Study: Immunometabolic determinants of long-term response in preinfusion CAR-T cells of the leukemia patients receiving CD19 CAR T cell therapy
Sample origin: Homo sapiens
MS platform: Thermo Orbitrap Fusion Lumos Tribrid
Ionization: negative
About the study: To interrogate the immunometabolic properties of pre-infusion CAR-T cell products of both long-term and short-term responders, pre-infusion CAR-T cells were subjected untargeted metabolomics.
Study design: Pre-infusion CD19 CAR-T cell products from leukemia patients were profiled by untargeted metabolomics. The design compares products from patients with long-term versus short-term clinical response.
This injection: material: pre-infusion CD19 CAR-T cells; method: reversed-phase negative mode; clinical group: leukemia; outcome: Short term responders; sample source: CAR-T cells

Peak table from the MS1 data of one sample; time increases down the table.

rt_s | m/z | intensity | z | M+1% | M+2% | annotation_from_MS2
56 | 630.8824 | 4.9e5 | - | - | - |
56 | 620.8464 | 4.1e5 | - | - | - |
56 | 1324.7436 | 4.0e5 | - | - | - |
56 | 1046.7925 | 4.0e5 | - | - | - |
56 | 322.9143 | 6.2e6 | - | - | - |
56 | 390.9020 | 5.5e6 | - | - | - |
56 | 458.8895 | 4.7e6 | - | - | - |
56 | 616.8463 | 4.6e6 | - | - | - |
56 | 548.8590 | 3.6e6 | - | - | - |
56 | 752.8214 | 3.3e6 | - | - | - |
56 | 820.8094 | 3.2e6 | - | - | - |
56 | 888.7964 | 2.6e6 | - | - | - |
56 | 874.8217 | 8.8e5 | - | - | - |
56 | 808.3129 | 6.6e5 | - | - | - |
56 | 412.8837 | 4.9e5 | - | - | - |
56 | 264.9348 | 4.6e5 | - | - | - |
56 | 582.8528 | 4.6e5 | - | - | - |
56 | 688.8348 | 4.6e5 | - | - | - |
56 | 552.8594 | 3.8e5 | - | - | - |
56 | 719.8598 | 3.7e5 | - | - | - |
56 | 855.8343 | 3.7e5 | - | - | - |
57 | 254.9267 | 7.9e6 | - | - | - |
57 | 237.0918 | 6.6e6 | 1 | 7 | 4 | 4-(2-Hydroxyethyl)-1-piperazineethanesulfonic acid, C8H18N2O4S [M-H]-
57 | 164.9574 | 6.2e6 | - | - | - |
57 | 306.9196 | 2.9e6 | - | - | - |
57 | 442.8946 | 2.7e6 | - | - | - |
57 | 510.8821 | 2.6e6 | - | - | - |
57 | 238.9319 | 2.6e6 | - | - | - |
57 | 578.8697 | 2.5e6 | - | - | - |
57 | 305.0793 | 2.3e6 | - | - | - |
57 | 202.0612 | 2.3e6 | - | - | - |
57 | 232.9447 | 2.2e6 | - | - | - |
57 | 374.9071 | 2.1e6 | - | - | - |
57 | 134.0475 | 1.9e6 | - | - | - |
57 | 646.8574 | 1.7e6 | - | - | - |
57 | 714.8451 | 1.2e6 | - | - | - |
57 | 186.9393 | 9.7e5 | - | - | - |
57 | 444.8919 | 8.9e5 | - | - | - |
57 | 782.8319 | 6.9e5 | - | - | - |
57 | 850.8193 | 5.0e5 | - | - | - |
58 | 102.9570 | 2.2e6 | - | - | - |
58 | 201.6855 | 1.1e6 | - | - | - |
58 | 438.8321 | 7.4e5 | - | - | - |
58 | 201.3514 | 5.4e5 | - | - | - |
58 | 234.8692 | 2.1e6 | - | - | - |
58 | 295.0506 | 1.5e6 | 1 | 12 | 36 |
58 | 202.4762 | 6.0e5 | - | - | - |
58 | 202.8099 | 4.9e5 | - | - | - |
58 | 436.7656 | 4.0e5 | - | - | - |
58 | 376.8102 | 3.6e5 | - | - | - |
59 | 154.9288 | 1.2e7 | - | - | - |
59 | 156.9258 | 4.2e6 | - | - | - |
59 | 336.8883 | 4.1e6 | - | - | - |
59 | 274.8878 | 3.8e6 | - | - | - |
59 | 394.8467 | 3.0e6 | - | - | - |
59 | 332.8465 | 2.6e6 | - | - | - |
59 | 456.8475 | 2.2e6 | - | - | - |
59 | 212.8872 | 2.2e6 | - | - | - |
59 | 124.0077 | 2.0e6 | - | - | - |
59 | 392.8024 | 2.0e6 | - | - | - |
59 | 390.8053 | 1.7e6 | - | - | - |
59 | 334.8436 | 1.7e6 | - | - | - |
59 | 214.8844 | 1.6e6 | - | - | - |
59 | 330.8019 | 1.6e6 | - | - | - |
59 | 272.8432 | 1.6e6 | - | - | - |
59 | 357.0511 | 1.5e6 | - | - | - |
59 | 270.8461 | 1.5e6 | - | - | - |
59 | 352.7838 | 1.5e6 | - | - | - |
59 | 236.8664 | 1.4e6 | - | - | - |
59 | 292.8280 | 1.3e6 | - | - | - |
59 | 416.8288 | 1.3e6 | - | - | - |
59 | 452.8056 | 1.3e6 | - | - | - |
59 | 472.7427 | 1.3e6 | - | - | - |
59 | 474.7873 | 1.2e6 | - | - | - |
59 | 276.8847 | 1.2e6 | - | - | - |
59 | 414.7842 | 1.2e6 | - | - | - |
59 | 412.7870 | 1.2e6 | - | - | - |
59 | 328.8049 | 1.2e6 | - | - | - |
59 | 294.8250 | 1.1e6 | - | - | - |
59 | 354.8284 | 1.1e6 | - | - | - |
59 | 136.9181 | 1.1e6 | - | - | - |
59 | 256.8772 | 1.1e6 | - | - | - |
59 | 318.8776 | 1.0e6 | - | - | - |
59 | 350.7867 | 9.9e5 | - | - | - |
59 | 478.8291 | 9.8e5 | - | - | - |
59 | 450.7609 | 9.6e5 | - | - | - |
59 | 534.7433 | 8.9e5 | - | - | - |
59 | 532.7462 | 8.8e5 | - | - | - |
59 | 396.8441 | 8.8e5 | - | - | - |
59 | 476.7846 | 8.0e5 | - | - | - |
59 | 332.7991 | 7.9e5 | - | - | - |
59 | 536.7878 | 7.9e5 | - | - | - |
59 | 454.8028 | 7.8e5 | - | - | - |
59 | 356.8254 | 7.6e5 | - | - | - |
59 | 152.8843 | 7.4e5 | - | - | - |
59 | 514.8060 | 7.2e5 | - | - | - |
59 | 150.8872 | 6.9e5 | - | - | - |
59 | 448.7639 | 6.4e5 | - | - | - |
59 | 278.8590 | 6.4e5 | - | - | - |
59 | 140.0122 | 6.3e5 | - | - | - |
59 | 594.7465 | 6.2e5 | - | - | - |
59 | 243.9667 | 5.5e5 | - | - | - |
59 | 215.0333 | 5.3e5 | - | - | - |
59 | 394.7992 | 5.0e5 | - | - | - |
59 | 452.7577 | 4.8e5 | - | - | - |
59 | 258.8741 | 4.8e5 | - | - | - |
59 | 415.0097 | 4.7e5 | - | - | - |
59 | 208.8451 | 4.6e5 | - | - | - |
59 | 296.8697 | 4.3e5 | - | - | - |
59 | 477.0098 | 4.2e5 | - | - | - |
59 | 512.7614 | 4.0e5 | - | - | - |
59 | 335.0690 | 3.9e5 | - | - | - |
59 | 181.9667 | 3.8e5 | - | - | - |
59 | 416.7813 | 3.8e5 | - | - | - |
59 | 510.7640 | 3.8e5 | - | - | - |
59 | 418.8261 | 3.7e5 | - | - | - |
59 | 596.7442 | 3.6e5 | - | - | - |
59 | 296.8219 | 3.6e5 | - | - | - |
59 | 216.9289 | 6.8e6 | - | - | - |
59 | 198.9194 | 3.3e6 | - | - | - |
59 | 314.9063 | 1.8e6 | - | - | - |
59 | 434.8651 | 9.4e5 | - | - | - |
59 | 576.8063 | 5.9e5 | - | - | - |
59 | 554.8242 | 4.0e5 | - | - | - |
60 | 135.8952 | 1.1e6 | - | - | - |
61 | 132.9468 | 3.8e6 | - | - | - |
61 | 146.0464 | 1.8e6 | 1 | 4 | - |
61 | 209.8088 | 4.8e5 | - | - | - |
62 | 194.9477 | 6.0e6 | - | - | - |
62 | 176.9366 | 4.5e6 | - | - | - |
62 | 217.0489 | 2.9e6 | 1 | 6 | 31 |
62 | 174.8403 | 1.6e6 | - | - | - |
62 | 132.9007 | 6.8e5 | - | - | - |
62 | 279.0494 | 5.6e5 | - | - | - |
62 | 535.0230 | 5.4e5 | - | - | - |
62 | 134.8952 | 1.3e7 | - | - | - |
62 | 455.0822 | 5.7e6 | 1 | 13 | 4 |
62 | 477.0640 | 5.7e6 | 1 | 13 | 4 |
62 | 136.8923 | 4.6e6 | - | - | - |
62 | 415.0638 | 2.7e6 | 1 | 12 | 31 |
62 | 155.8663 | 2.0e6 | - | - | - |
62 | 135.8953 | 1.5e6 | 1 | 6 | 34 |
62 | 597.0235 | 1.3e6 | 1 | 14 | 4 |
62 | 257.8120 | 9.1e5 | - | - | - |
62 | 259.8090 | 8.4e5 | - | - | - |
62 | 575.0412 | 6.4e5 | 1 | 14 | - |
62 | 181.0724 | 5.6e5 | - | - | - |
62 | 157.8635 | 4.3e5 | - | - | - |
63 | 355.0897 | 5.6e5 | 1 | 16 | 78 |
63 | 357.1050 | 6.4e7 | 1 | 14 | 3 |
63 | 153.8693 | 2.9e6 | - | - | - |
63 | 172.8432 | 1.6e6 | - | - | - |
63 | 715.2174 | 1.0e6 | 1 | 29 | 8 |
63 | 737.1995 | 8.7e5 | 1 | 30 | - |
63 | 259.0231 | 7.0e5 | - | - | - |
63 | 445.9936 | 5.8e5 | 1 | 16 | 29 |
63 | 132.9007 | 5.3e5 | - | - | - |
63 | 202.0550 | 5.2e5 | - | - | - |
64 | 221.8351 | 7.9e5 | - | - | - |
64 | 229.0126 | 5.4e5 | - | - | - |
64 | 445.0548 | 5.4e5 | - | - | - |
64 | 223.8322 | 4.8e5 | - | - | - |
64 | 457.0308 | 3.6e5 | 1 | 19 | - |
65 | 197.8094 | 3.0e7 | 1 | 2 | 48 |
65 | 195.8124 | 2.4e7 | - | - | - |
65 | 160.8428 | 2.8e6 | - | - | - |
65 | 162.8398 | 2.5e6 | - | - | - |
65 | 164.8368 | 8.0e5 | - | - | - |
66 | 193.8168 | 1.4e6 | - | - | - |
66 | 177.8456 | 4.7e5 | - | - | - |
66 | 117.9291 | 3.8e5 | - | - | - |
67 | 201.8050 | 2.8e6 | - | - | - |
67 | 196.8129 | 5.2e5 | - | - | - |
67 | 179.8427 | 4.8e5 | - | - | - |
69 | 196.8963 | 6.8e5 | - | - | - |
72 | 209.8339 | 4.7e5 | - | - | - |
72 | 207.8366 | 1.7e6 | - | - | - |
72 | 205.8393 | 1.6e6 | - | - | - |
72 | 202.0896 | 5.1e5 | - | - | - |
73 | 439.0865 | 3.4e6 | 1 | 14 | 4 |
73 | 322.0451 | 3.0e6 | 1 | 9 | 2 |
73 | 404.1053 | 5.9e5 | 1 | 11 | - |
73 | 431.1050 | 5.5e5 | 1 | 18 | - |
73 | 664.1623 | 4.0e5 | 1 | 22 | - |
74 | 341.1095 | 1.3e7 | 1 | 13 | 3 |
74 | 377.0863 | 1.2e7 | 1 | 14 | 32 |
74 | 387.1151 | 8.5e6 | 1 | 15 | 4 |
74 | 459.0456 | 1.1e6 | 1 | 23 | 7 |
74 | 202.0900 | 1.0e6 | - | - | - |
74 | 202.0644 | 8.4e5 | - | - | - |
74 | 429.9978 | 7.2e5 | 1 | 40 | 28 |
74 | 465.9746 | 5.7e5 | 1 | 21 | 60 |
74 | 683.2265 | 4.3e5 | 1 | 26 | - |
74 | 455.1028 | 4.0e5 | 1 | 20 | - |
74 | 445.0739 | 3.7e5 | 1 | 15 | 28 |
74 | 116.9287 | 6.8e6 | 1 | 0 | 3 |
74 | 117.9288 | 8.2e5 | - | - | - |
74 | 215.8687 | 6.2e5 | - | - | - |
74 | 565.0488 | 5.2e5 | 1 | 18 | - | Uridine diphosphate glucose, C15H24N2O17P2 [M-H]-
74 | 125.8734 | 4.0e5 | - | - | - |
74 | 202.0576 | 4.0e5 | - | - | - |
75 | 217.8657 | 4.3e5 | - | - | - |
77 | 606.0752 | 2.7e6 | 1 | 19 | 5 |
77 | 112.9859 | 4.6e5 | - | - | - |
78 | 225.8976 | 4.6e5 | - | - | - |
80 | 220.8144 | 3.8e5 | - | - | - |
80 | 218.8174 | 3.7e5 | - | - | - |
81 | 558.0648 | 1.0e6 | 1 | 16 | 5 | C15H22N5O14P2-
81 | 133.0144 | 9.3e5 | 1 | 4 | - | C4H5O5-
88 | 323.0287 | 8.8e6 | 1 | 10 | 2 |
89 | 134.8948 | 4.1e5 | - | - | - |
89 | 134.0474 | 1.8e6 | - | - | - | Adenine, C5H5N5 [M-H]-
90 | 348.1683 | 9.3e5 | 1 | 11 | 3 |
90 | 270.0522 | 5.9e5 | 1 | 7 | 10 |
90 | 123.9465 | 4.4e5 | - | - | - |
93 | 112.9856 | 7.5e6 | - | - | - |
93 | 205.8391 | 5.1e5 | - | - | - |
93 | 207.8363 | 4.8e5 | - | - | - |
93 | 215.8685 | 4.2e5 | - | - | - |
94 | 197.8088 | 7.9e5 | 1 | 2 | 47 |
94 | 195.8115 | 6.4e5 | - | - | - |
94 | 273.8273 | 8.9e5 | 1 | 3 | 89 |
95 | 351.8435 | 4.7e5 | - | - | - |
96 | 112.9856 | 2.3e7 | 1 | 3 | 1 |
97 | 346.0561 | 1.4e7 | 1 | 11 | 2 | C10H13N5O7P-
97 | 445.9811 | 6.8e5 | 1 | 17 | 14 |
97 | 414.0437 | 5.0e5 | 1 | 14 | - | C11H14N5NaO9P-
97 | 444.9733 | 4.4e5 | - | - | - |
98 | 202.0900 | 4.4e5 | - | - | - |
98 | 112.9857 | 1.3e7 | - | - | - |
98 | 362.0512 | 3.9e6 | 1 | 10 | 2 |
99 | 116.9287 | 5.3e6 | - | - | - |
102 | 116.9286 | 5.3e6 | - | - | - |
102 | 347.0401 | 8.6e5 | 1 | 10 | 2 | Inosine-5'-monophosphate, C10H13N4O8P [M-H]-
108 | 205.8390 | 6.2e5 | - | - | - |
108 | 207.8363 | 6.0e5 | 1 | 2 | 30 |
108 | 215.8685 | 5.1e5 | - | - | - |
114 | 235.9262 | 1.5e6 | 1 | 4 | - |
114 | 225.8974 | 4.2e5 | 1 | 4 | 32 |
114 | 145.9310 | 4.6e5 | - | - | - |
115 | 207.9307 | 5.9e5 | - | - | - |
116 | 146.9388 | 4.1e5 | - | - | - |
120 | 202.0899 | 6.5e5 | - | - | - |
120 | 465.9913 | 5.0e5 | 1 | 26 | 8 |
120 | 195.0456 | 3.4e7 | 1 | 7 | - |
120 | 444.0094 | 2.4e6 | 1 | 19 | 5 |
120 | 114.0279 | 9.5e5 | - | - | - |
120 | 413.0800 | 8.0e5 | 1 | 13 | 5 |
120 | 188.9806 | 7.7e5 | - | - | - |
120 | 135.0316 | 7.6e5 | 1 | 5 | - | C5H3N4O-
120 | 202.0644 | 5.6e5 | - | - | - |
120 | 294.9701 | 4.4e5 | 1 | 9 | 16 |
121 | 247.9569 | 3.6e5 | 2 | 18 | - |
124 | 197.0501 | 7.1e5 | 1 | 8 | - |
124 | 202.0900 | 5.9e5 | - | - | - |
124 | 293.9625 | 2.9e6 | - | - | - |
124 | 194.0397 | 1.1e6 | - | - | - |
124 | 114.0279 | 9.3e5 | 1 | 6 | - |
124 | 113.0217 | 8.1e5 | - | - | - |
124 | 203.9656 | 4.3e5 | - | - | - |
125 | 191.0206 | 1.0e6 | 1 | 7 | 2 | Citric acid, C6H8O7 [M-H]-
130 | 197.8089 | 4.8e5 | - | - | - |
130 | 195.8116 | 3.9e5 | - | - | - |
138 | 215.8685 | 3.9e5 | - | - | - |
138 | 207.8363 | 3.7e5 | - | - | - |
140 | 205.8390 | 3.9e5 | - | - | - |
144 | 128.0354 | 1.2e6 | 1 | 6 | - | C5H6NO3-
146 | 145.9310 | 4.5e5 | - | - | - |
151 | 235.9261 | 1.5e6 | - | - | - |
154 | 190.9288 | 6.3e5 | - | - | - |
157 | 207.9307 | 5.9e5 | - | - | - |
160 | 265.9668 | 7.3e5 | 1 | 7 | - |
161 | 203.9660 | 3.7e5 | - | - | - |
162 | 121.0442 | 4.3e7 | 1 | 0 | 1 |
162 | 122.0473 | 2.2e6 | - | - | - |
162 | 220.9693 | 1.1e6 | 1 | 6 | - |
162 | 297.0149 | 8.8e5 | 1 | 7 | 25 |
162 | 102.0276 | 4.4e5 | 1 | 4 | - |
163 | 296.0074 | 2.5e6 | - | - | - |
163 | 265.0779 | 1.8e6 | 1 | 9 | 2 |
163 | 120.0384 | 8.2e5 | - | - | - |
163 | 281.8859 | 7.8e5 | - | - | - |
163 | 283.8829 | 7.3e5 | 1 | 5 | 32 |
163 | 245.9092 | 6.4e5 | 1 | 5 | 56 |
169 | 117.9288 | 3.7e5 | - | - | - |
177 | 190.9288 | 6.1e5 | - | - | - |
180 | 146.9388 | 3.7e5 | - | - | - |
192 | 330.9999 | 6.9e5 | 1 | 11 | - |
192 | 186.0774 | 1.2e7 | 1 | 9 | 1 | C8H12NO4-
192 | 286.0023 | 4.5e5 | 1 | 10 | 9 |
192 | 254.0648 | 4.2e5 | 1 | 10 | - | C9H13NNaO6-
212 | 611.1450 | 5.0e5 | 1 | 24 | 11 |
233 | 586.0964 | 6.3e5 | 1 | 20 | 4 | C17H26N5O14P2-
233 | 665.1843 | 5.7e5 | 1 | 22 | 5 |
234 | 282.0846 | 1.2e6 | 1 | 10 | - | Guanosine, C10H13N5O5 [M-H]-
234 | 267.0737 | 1.1e7 | 1 | 11 | 1 |
234 | 411.9964 | 5.4e5 | 1 | 30 | 4 |
234 | 335.0614 | 5.0e5 | 1 | 11 | - |
235 | 378.0981 | 7.6e5 | 1 | 14 | 3 |
239 | 235.9262 | 1.7e6 | 1 | 5 | - |
240 | 145.9310 | 4.5e5 | - | - | - |
240 | 205.8390 | 3.6e5 | - | - | - |
240 | 215.8686 | 3.8e5 | - | - | - |
242 | 207.9307 | 5.7e5 | - | - | - |
248 | 145.0509 | 3.6e5 | 1 | 6 | - |
249 | 116.9287 | 1.7e6 | - | - | - |
249 | 550.1521 | 1.5e6 | 1 | 29 | 5 |
249 | 716.2347 | 1.4e6 | 1 | 37 | 8 |
249 | 596.1576 | 1.3e6 | 1 | 30 | 6 |
249 | 431.0819 | 1.1e6 | 1 | 19 | 32 |
249 | 430.0749 | 1.1e6 | - | - | - |
249 | 386.0851 | 7.3e5 | 1 | 17 | - |
249 | 311.0057 | 6.0e5 | 1 | 12 | - |
249 | 123.9466 | 3.7e5 | - | - | - |
249 | 181.0704 | 3.6e5 | 1 | 8 | - |
250 | 165.0753 | 2.0e6 | 1 | 8 | - |
250 | 112.9858 | 5.5e5 | - | - | - | C2F3O2-
250 | 476.0805 | 4.8e5 | 1 | 22 | 4 |
256 | 235.9262 | 1.5e6 | 1 | 4 | 2 |
256 | 207.9307 | 4.9e5 | 1 | 3 | - |
257 | 190.9288 | 3.8e5 | 1 | 3 | - |
269 | 134.0475 | 9.4e5 | - | - | - | Adenine, C5H5N5 [M-H]-
269 | 202.0574 | 4.0e5 | - | - | - |
269 | 151.0705 | 1.7e8 | 1 | 0 | 1 |
269 | 150.0682 | 7.3e6 | - | - | - |
269 | 106.0776 | 5.6e6 | - | - | - |
269 | 173.0528 | 4.5e6 | - | - | - |
269 | 356.0605 | 4.3e6 | - | - | - |
269 | 347.1129 | 1.0e6 | - | - | - |
269 | 530.1204 | 9.0e5 | 1 | 4 | 3 |
269 | 250.9957 | 9.0e5 | 1 | 7 | - |
269 | 325.1309 | 7.5e5 | - | - | - |
269 | 357.0682 | 7.3e5 | - | - | - |
269 | 275.9356 | 6.7e5 | - | - | - |
269 | 552.1026 | 5.0e5 | 1 | 21 | 4 |
269 | 341.0959 | 5.0e5 | - | - | - |
269 | 233.9933 | 4.8e5 | - | - | - |
269 | 379.0502 | 4.3e5 | - | - | - |
269 | 355.0572 | 4.1e5 | - | - | - |
270 | 202.0901 | 5.3e5 | - | - | - |
270 | 219.0581 | 4.5e5 | - | - | - |
270 | 277.9327 | 4.2e5 | - | - | - |
270 | 311.9125 | 4.7e5 | - | - | - |
271 | 313.9096 | 4.5e5 | - | - | - |
271 | 295.9932 | 7.6e5 | 1 | 3 | - |
274 | 206.1008 | 1.8e6 | 1 | 10 | - |
276 | 207.9307 | 4.0e5 | - | - | - |
279 | 235.9263 | 1.2e6 | - | - | - |
279 | 112.9857 | 5.1e5 | - | - | - |
282 | 166.1327 | 1.0e6 | 1 | 8 | - |
290 | 387.0255 | 4.2e5 | 1 | 13 | - |
292 | 112.9858 | 5.2e5 | - | - | - |
299 | 116.9287 | 1.0e6 | - | - | - |
325 | 173.0822 | 7.2e5 | 1 | 7 | - | Suberic acid, C8H14O4 [M-H]-
329 | 193.0704 | 7.2e5 | 1 | 9 | - |
336 | 207.0849 | 4.6e6 | 1 | 11 | 1 |
340 | 245.0933 | 1.4e6 | 1 | 15 | - | N-Acetyltryptophan, C13H14N2O3 [M-H]-
342 | 171.0666 | 5.3e5 | 1 | 9 | - | C8H11O4-
350 | 116.9287 | 7.8e5 | - | - | - |
352 | 112.9858 | 9.1e5 | - | - | - | C2F3O2-
353 | 187.0979 | 1.5e6 | 1 | 9 | - | C9H15O4-
356 | 182.9888 | 9.1e5 | 1 | 3 | - | C3HF6O2-
364 | 227.0927 | 3.6e5 | 1 | 11 | - | C11H15O5-
368 | 134.0475 | 1.0e6 | - | - | - | Adenine, C5H5N5 [M-H]-
377 | 138.0199 | 6.9e5 | 1 | 6 | - |
380 | 201.1153 | 6.1e5 | - | - | - | C10H17O4-
394 | 202.0899 | 3.8e5 | - | - | - |
399 | 291.0077 | 3.9e5 | 1 | 9 | - |
404 | 215.1290 | 6.3e5 | 1 | 13 | - | C11H19O4-
406 | 228.9909 | 4.0e5 | - | - | - |
409 | 202.0897 | 4.3e5 | - | - | - |
412 | 202.0900 | 6.1e5 | - | - | - |
412 | 242.1765 | 1.0e6 | 1 | 13 | - | C13H24NO3-
416 | 152.0356 | 5.0e5 | 1 | 7 | - |
422 | 279.0075 | 5.9e5 | 1 | 8 | - |
424 | 202.0644 | 6.7e5 | - | - | - |
427 | 229.1447 | 6.4e5 | 1 | 14 | - |
427 | 246.9814 | 5.7e5 | 1 | 5 | - |
428 | 202.0899 | 9.7e5 | - | - | - |
431 | 208.0612 | 5.0e5 | 1 | 11 | - | C10H10NO4-
431 | 202.0644 | 8.5e5 | - | - | - |
432 | 264.9917 | 9.5e5 | 1 | 5 | - |
432 | 297.1533 | 7.2e5 | 1 | 16 | - | C16H25O3S-
432 | 218.9888 | 4.3e5 | - | - | - |
432 | 238.9951 | 3.7e5 | - | - | - |
434 | 202.0612 | 4.4e5 | - | - | - |
434 | 202.0900 | 8.1e5 | - | - | - |
435 | 296.9982 | 7.6e5 | 1 | 6 | - |
435 | 202.0579 | 3.8e5 | - | - | - |
437 | 202.0899 | 9.1e5 | - | - | - |
438 | 308.9984 | 4.8e5 | - | - | - |
440 | 323.0140 | 3.7e5 | - | - | - |
441 | 134.0475 | 9.6e5 | - | - | - | Adenine, C5H5N5 [M-H]-
441 | 278.9882 | 5.0e5 | - | - | - |
443 | 207.1021 | 4.2e5 | - | - | - |
446 | 202.0899 | 9.6e5 | - | - | - |
446 | 214.9940 | 3.6e5 | - | - | - | C7HF6O-
447 | 240.9909 | 9.8e5 | 1 | 8 | - |
447 | 243.1605 | 6.9e5 | 1 | 14 | - | C13H23O4-
447 | 193.0876 | 1.4e6 | 1 | 12 | - |
